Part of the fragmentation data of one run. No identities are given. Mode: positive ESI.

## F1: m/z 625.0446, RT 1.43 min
Peak m/z  RelativeIntensity
212.9163  1
243.9481  1
267.9365  1
269.9273  1
331.9526  2
333.9465  1
351.9550  2
393.9707  3
395.9666  2
413.9679  2
415.9768  3
416.9630  1
455.9842  4
475.9993  3
477.9836  4
478.9964  1
540.0046  20
541.0083  4
558.0106  5
621.9166  1
622.0270  100
623.0302  28

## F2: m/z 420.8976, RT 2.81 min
Peak m/z  RelativeIntensity
84.0834  29
86.0952  11
102.0565  15
129.1042  100
145.0637  12
173.1312  16
180.1153  16
183.1175  9
185.1637  79
187.0698  15
201.1232  23
202.0818  14
213.1584  22
218.1478  31
226.1153  20
227.1177  9
242.1872  23
244.1320  22
302.0907  11
315.1663  10
321.1260  12
395.1145  9

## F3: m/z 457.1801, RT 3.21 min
Peak m/z  RelativeIntensity
93.0430  2
120.0868  3
121.0649  2
134.0167  2
148.9957  2
166.1252  2
181.1318  2
193.1197  2
209.0748  2
236.1271  2
255.0467  2
267.0285  2
289.1322  2
292.8936  2
347.1664  2
362.1427  2
421.2045  12
422.2098  7
425.2096  2
457.1815  100

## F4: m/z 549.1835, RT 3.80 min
Peak m/z  RelativeIntensity
93.0481  4
100.0989  4
110.0997  3
113.0269  5
120.9652  4
146.0596  3
149.0383  4
169.0409  4
171.1116  4
186.1024  4
205.0193  5
247.1000  3
249.0038  3
261.0854  3
287.0814  4
325.8598  4
404.1581  4
416.0700  4
513.2044  14
514.2009  4
515.2049  6
549.1824  100

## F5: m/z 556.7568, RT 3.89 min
Peak m/z  RelativeIntensity
106.0529  14
136.0797  13
150.0612  10
154.1088  6
175.0875  7
187.1102  6
191.1132  7
193.0954  8
204.0563  7
235.1275  6
237.0905  8
237.1232  100
238.1238  19
265.1180  43
266.1202  10
320.0756  7
383.1781  6
401.1617  13
409.1505  7
435.1904  8
497.2141  11
499.2371  11

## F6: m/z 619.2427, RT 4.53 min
Peak m/z  RelativeIntensity
148.0024  15
184.0746  30
192.0710  8
216.0956  8
274.9303  8
309.9452  14
329.9464  13
331.9465  16
350.9487  8
353.9469  8
393.9717  16
395.9666  10
413.9821  16
456.0008  10
475.9966  28
477.9884  48
478.9825  8
484.2443  21
502.2518  11
540.0040  100
541.0068  13
558.0134  36

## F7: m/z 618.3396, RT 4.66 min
Peak m/z  RelativeIntensity
81.0705  17
104.1041  27
148.0096  46
176.0758  13
184.0744  92
204.9659  21
310.0149  13
338.2458  12
349.9659  13
351.9568  13
358.2270  14
395.2494  23
413.9659  18
415.9716  16
456.0016  17
456.9481  12
475.9979  19
477.9924  45
484.2426  16
496.0091  16
540.0001  100
558.0153  38

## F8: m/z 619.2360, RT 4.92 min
Peak m/z  RelativeIntensity
86.0961  11
125.0033  19
148.0041  25
184.0732  40
248.9788  14
310.9867  11
371.9623  12
393.9759  18
395.2610  18
413.9794  20
415.9688  19
455.9933  16
457.9750  16
475.9897  17
477.9880  33
484.2430  40
485.2441  17
502.2513  13
520.2784  16
521.2551  14
540.0042  100
558.0190  37

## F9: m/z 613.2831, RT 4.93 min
Peak m/z  RelativeIntensity
85.0319  6
104.1072  19
126.0221  7
140.1470  6
156.9435  6
159.0830  6
184.0750  57
185.1320  7
203.1423  9
227.1409  13
248.0912  7
319.2464  9
337.2518  34
411.2540  6
462.2646  100
463.2684  30
464.2793  12
480.2707  14
481.2706  8
498.2972  9
499.2887  9
572.2262  7

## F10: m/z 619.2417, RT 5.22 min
Peak m/z  RelativeIntensity
104.1116  13
123.9955  10
140.0115  10
145.0486  10
148.0045  20
304.2471  12
309.9391  12
331.9535  11
338.2455  10
365.1701  10
395.2445  18
413.9704  12
415.9674  22
455.9828  26
475.9906  35
477.9925  65
478.9919  12
484.2459  33
520.2650  14
540.0013  100
541.0109  20
558.0067  24

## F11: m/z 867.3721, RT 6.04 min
Peak m/z  RelativeIntensity
138.0514  3
150.0697  3
184.0764  3
233.1258  3
312.9802  3
390.0060  3
437.1955  12
438.1870  4
453.1665  100
454.1667  30
455.1667  19
455.2256  5
644.0438  3
816.1869  3

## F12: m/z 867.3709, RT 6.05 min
Peak m/z  RelativeIntensity
94.0755  3
135.0020  11
136.0787  4
177.0909  4
183.1149  4
304.1136  3
320.2401  4
338.9977  4
437.1922  11
438.1750  5
453.0738  3
453.1660  100
454.1698  41
455.1670  9
455.2192  3
481.2393  4
490.2911  4
500.8686  3
625.1193  4
736.1361  3
791.4967  3
830.2161  3

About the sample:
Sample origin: Mus musculus
Mass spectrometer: maXis 4G
Treatment: glycocholic acid gavage
Material: blood
Extract: methanol-water (7:3)
Dataset: Bile acids gavage experiment
